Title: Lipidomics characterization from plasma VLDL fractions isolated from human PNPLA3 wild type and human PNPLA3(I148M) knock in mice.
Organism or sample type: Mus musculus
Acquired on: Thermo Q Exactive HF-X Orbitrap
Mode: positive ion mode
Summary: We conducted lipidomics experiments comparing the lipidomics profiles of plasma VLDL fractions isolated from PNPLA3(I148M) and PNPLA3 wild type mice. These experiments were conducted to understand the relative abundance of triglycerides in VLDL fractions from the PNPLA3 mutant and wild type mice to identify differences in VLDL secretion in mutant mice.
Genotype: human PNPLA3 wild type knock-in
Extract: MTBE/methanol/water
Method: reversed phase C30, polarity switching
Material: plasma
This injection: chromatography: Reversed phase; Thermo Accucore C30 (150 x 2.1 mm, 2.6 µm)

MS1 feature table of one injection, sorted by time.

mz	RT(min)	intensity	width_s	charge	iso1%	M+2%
341.2662	22.67	3.7e5	85	-	-	-
268.1021	22.67	2.8e5	238	-	-	-
220.1057	22.67	2.1e5	60	-	-	-
787.6880	22.67	2.1e5	22	-	-	-
440.3139	22.67	1.7e5	38	-	-	-
245.1607	22.67	1.5e5	7	-	-	-
249.0959	22.67	1.4e5	10	-	-	-
312.2025	22.67	1.2e5	6	-	-	-
350.2664	22.68	4.2e5	86	-	-	-
744.6749	22.68	1.9e5	23	-	-	-
689.6433	22.68	1.2e5	7	-	-	-
233.1010	22.68	1.2e5	6	-	-	-
295.1878	22.70	2.7e5	84	-	-	-
243.1565	22.70	2.2e5	13	-	-	-
378.3212	22.70	2.0e5	58	-	-	-
240.1453	22.70	1.5e5	15	-	-	-
257.1143	22.70	1.4e5	9	-	-	-
335.2190	22.70	1.4e5	5	-	-	-
829.7988	22.71	1.8e5	7	-	-	-
252.1812	22.71	1.8e5	24	-	-	-
204.1242	22.71	1.7e5	6	-	-	-
876.8016	22.71	1.4e5	7	-	-	-
215.1254	22.72	4.3e5	67	-	-	-
993.0681	22.72	1.9e5	10	-	-	-
457.2773	22.72	1.9e5	61	-	-	-
745.7557	22.72	1.6e5	18	-	-	-
241.0697	22.72	1.5e5	10	-	-	-
1021.0997	22.72	1.4e5	8	-	-	-
226.1550	22.72	1.2e5	6	-	-	-
263.0815	22.74	1.8e5	49	-	-	-
325.1983	22.74	1.5e5	18	-	-	-
243.1703	22.74	1.4e5	9	-	-	-
246.1203	22.75	2.3e5	285	-	-	-
920.8652	22.75	1.8e5	7	-	-	-
430.3642	22.75	1.8e5	16	-	-	-
453.3981	22.75	1.7e5	25	-	-	-
222.1346	22.75	1.4e5	6	-	-	-
679.6351	22.77	2.8e5	172	-	-	-
288.2532	22.77	2.1e5	10	-	-	-
466.3759	22.77	1.9e5	22	-	-	-
404.3315	22.77	1.8e5	9	-	-	-
477.4782	22.77	1.6e5	17	-	-	-
203.1390	22.78	3.6e5	280	-	-	-
257.1607	22.78	2.6e5	91	-	-	-
386.3263	22.78	2.3e5	4	-	-	-
329.2446	22.78	2.1e5	17	-	-	-
537.5055	22.78	2.1e5	13	-	-	-
267.1567	22.78	2.0e5	15	-	-	-
1043.0300	22.78	2.0e5	14	-	-	-
1126.1218	22.78	1.9e5	23	-	-	-
453.3253	22.78	1.8e5	65	-	-	-
267.1437	22.78	1.7e5	9	-	-	-
271.1764	22.78	1.7e5	22	-	-	-
493.4735	22.80	4.1e5	234	-	-	-
209.1536	22.80	3.8e5	19	-	-	-
713.6559	22.80	3.4e5	14	1	49	-
319.2842	22.80	3.4e5	12	-	-	-
224.7816	22.80	3.3e5	9	-	-	-
420.3319	22.80	2.8e5	10	-	-	-
265.2022	22.80	2.7e5	19	-	-	-
450.3369	22.80	2.5e5	5	-	-	-
638.6273	22.80	2.5e5	16	-	-	-
277.2020	22.80	2.1e5	20	-	-	-
361.0332	22.80	2.0e5	11	-	-	-
255.2179	22.80	2.0e5	97	-	-	-
217.1198	22.80	1.8e5	45	-	-	-
466.4055	22.80	1.6e5	5	-	-	-
327.3009	22.80	1.5e5	23	-	-	-
213.1598	22.81	4.6e5	220	-	-	-
354.3367	22.81	4.5e5	9	-	-	-
219.0863	22.81	4.4e5	8	-	-	-
277.1282	22.81	4.3e5	11	-	-	-
227.1757	22.81	4.3e5	189	-	-	-
313.2879	22.81	4.2e5	4	-	-	-
294.1547	22.81	4.0e5	10	-	-	-
723.5116	22.81	3.9e5	7	-	-	-
278.2687	22.81	3.8e5	9	-	-	-
658.6516	22.81	3.7e5	5	1	44	-
916.8698	22.81	3.2e5	9	1	84	-
272.9697	22.81	3.0e5	138	-	-	-
263.1491	22.81	2.9e5	48	-	-	-
261.2575	22.81	2.9e5	6	-	-	-
214.1801	22.81	2.6e5	10	-	-	-
245.2262	22.81	2.4e5	4	-	-	-
221.2262	22.81	2.2e5	4	-	-	-
446.3417	22.81	2.2e5	12	-	-	-
212.1950	22.81	2.2e5	16	-	-	-
542.4267	22.81	2.1e5	130	-	-	-
306.3001	22.81	2.0e5	6	-	-	-
591.5652	22.81	2.0e5	12	-	-	-
371.1019	22.81	2.0e5	13	-	-	-
481.4433	22.81	2.0e5	5	-	-	-
215.1390	22.81	1.9e5	24	-	-	-
496.3846	22.81	1.8e5	42	-	-	-
731.7047	22.81	1.7e5	6	-	-	-
354.2850	22.81	1.5e5	21	-	-	-
355.3684	22.81	1.5e5	9	-	-	-
584.4736	22.81	1.4e5	10	-	-	-
271.2267	22.83	3.8e5	239	-	-	-
995.9855	22.83	3.7e5	6	-	-	-
205.1951	22.83	3.3e5	6	-	-	-
384.3469	22.83	3.1e5	13	-	-	-
1070.0586	22.83	3.1e5	70	1	85	-
211.0965	22.83	3.0e5	7	-	-	-
371.3155	22.83	2.9e5	7	-	-	-
1098.0904	22.83	2.9e5	39	-	-	-
256.2269	22.83	2.8e5	12	-	-	-
686.6555	22.83	2.6e5	78	-	-	-
321.2643	22.83	2.6e5	71	-	-	-
360.1804	22.83	2.5e5	7	-	-	-
212.1394	22.83	2.5e5	17	-	-	-
310.3103	22.83	2.3e5	13	-	-	-
341.1117	22.83	2.2e5	173	-	-	-
676.7167	22.83	2.1e5	5	-	-	-
364.3052	22.83	2.0e5	17	-	-	-
222.1713	22.83	2.0e5	10	-	-	-
309.1534	22.83	1.9e5	60	-	-	-
269.2107	22.83	1.9e5	11	-	-	-
328.2846	22.83	1.7e5	6	-	-	-
225.1601	22.83	1.7e5	10	-	-	-
577.5703	22.83	1.5e5	11	-	-	-
276.1567	22.83	1.5e5	8	-	-	-
211.1441	22.83	1.4e5	8	-	-	-
231.0936	22.84	4.3e5	29	-	-	-
729.6567	22.84	3.8e5	239	-	-	-
332.1488	22.84	3.5e5	8	-	-	-
637.6245	22.84	3.3e5	10	-	-	-
509.4748	22.84	2.5e5	12	-	-	-
964.9111	22.84	2.5e5	238	-	-	-
208.1696	22.84	1.9e5	7	-	-	-
469.3933	22.84	1.8e5	136	-	-	-
227.2117	22.85	4.0e5	91	-	-	-
521.5056	22.85	3.8e5	32	-	-	-
364.3421	22.85	3.5e5	322	-	-	-
268.1398	22.85	2.4e5	92	-	-	-
563.5338	22.85	2.4e5	18	-	-	-
961.8977	22.85	2.2e5	7	-	-	-
313.9962	22.85	2.2e5	210	-	-	-
1071.9394	22.85	2.1e5	26	-	-	-
674.6203	22.85	2.1e5	10	-	-	-
673.6973	22.85	2.0e5	75	-	-	-
894.8484	22.85	1.9e5	5	-	-	-
251.1252	22.85	1.8e5	8	-	-	-
430.3642	22.85	1.7e5	30	-	-	-
513.3046	22.85	1.5e5	7	-	-	-
211.1692	22.85	1.3e5	25	-	-	-
440.3848	22.85	1.3e5	9	-	-	-
838.8223	22.87	3.4e5	6	1	60	-
510.4052	22.87	3.4e5	10	-	-	-
373.1832	22.87	2.0e5	130	-	-	-
549.5379	22.87	1.9e5	77	-	-	-
890.8543	22.88	4.3e5	7	1	71	-
359.1674	22.88	4.0e5	297	-	-	-
263.0815	22.88	1.9e5	25	-	-	-
407.3346	22.93	1.5e5	7	-	-	-
765.7196	22.93	1.5e5	15	-	-	-
313.1985	22.93	1.2e5	4	-	-	-
227.1002	22.94	3.9e5	147	-	-	-
934.8799	22.94	3.2e5	9	1	59	-
241.1161	22.94	1.4e5	9	-	-	-
453.3980	22.94	1.4e5	10	-	-	-
294.2279	22.94	1.3e5	10	-	-	-
311.2075	22.94	1.3e5	6	-	-	-
216.1456	22.96	1.3e5	14	-	-	-
689.6438	22.96	1.3e5	8	-	-	-
701.7287	22.96	1.3e5	8	-	-	-
444.3237	22.97	2.4e5	34	-	-	-
378.3211	22.97	1.8e5	12	-	-	-
432.2807	22.97	1.6e5	21	-	-	-
1022.1024	22.97	1.3e5	12	-	-	-
392.3134	22.99	4.7e5	144	-	-	-
220.1057	22.99	2.2e5	144	-	-	-
202.1437	22.99	1.9e5	19	-	-	-
304.1211	22.99	1.5e5	17	-	-	-
499.4038	22.99	1.5e5	5	-	-	-
344.1762	23.00	3.8e5	146	-	-	-
740.7019	23.00	1.7e5	10	-	-	-
1127.1248	23.00	1.4e5	16	-	-	-
406.3292	23.02	4.3e5	145	-	-	-
668.6183	23.02	1.7e5	25	-	-	-
305.1572	23.02	1.5e5	4	-	-	-
743.6779	23.02	1.5e5	15	-	-	-
444.1864	23.02	1.4e5	6	-	-	-
374.3028	23.03	4.5e5	146	-	-	-
235.1174	23.03	1.7e5	8	-	-	-
335.9782	23.03	1.6e5	31	-	-	-
288.1302	23.03	1.5e5	19	-	-	-
310.1122	23.03	1.4e5	12	-	-	-
475.3934	23.04	1.4e5	11	-	-	-
213.1710	23.04	1.4e5	22	-	-	-
1042.0275	23.06	2.2e5	113	-	-	-
1049.1309	23.06	1.8e5	15	-	-	-
325.1982	23.06	1.8e5	15	-	-	-
322.2719	23.06	1.6e5	19	-	-	-
252.1085	23.06	1.5e5	22	-	-	-
201.1233	23.06	1.4e5	12	-	-	-
343.2457	23.06	1.4e5	10	-	-	-
350.2663	23.07	4.4e5	145	-	-	-
261.1962	23.07	1.9e5	52	-	-	-
577.5705	23.07	1.3e5	9	-	-	-
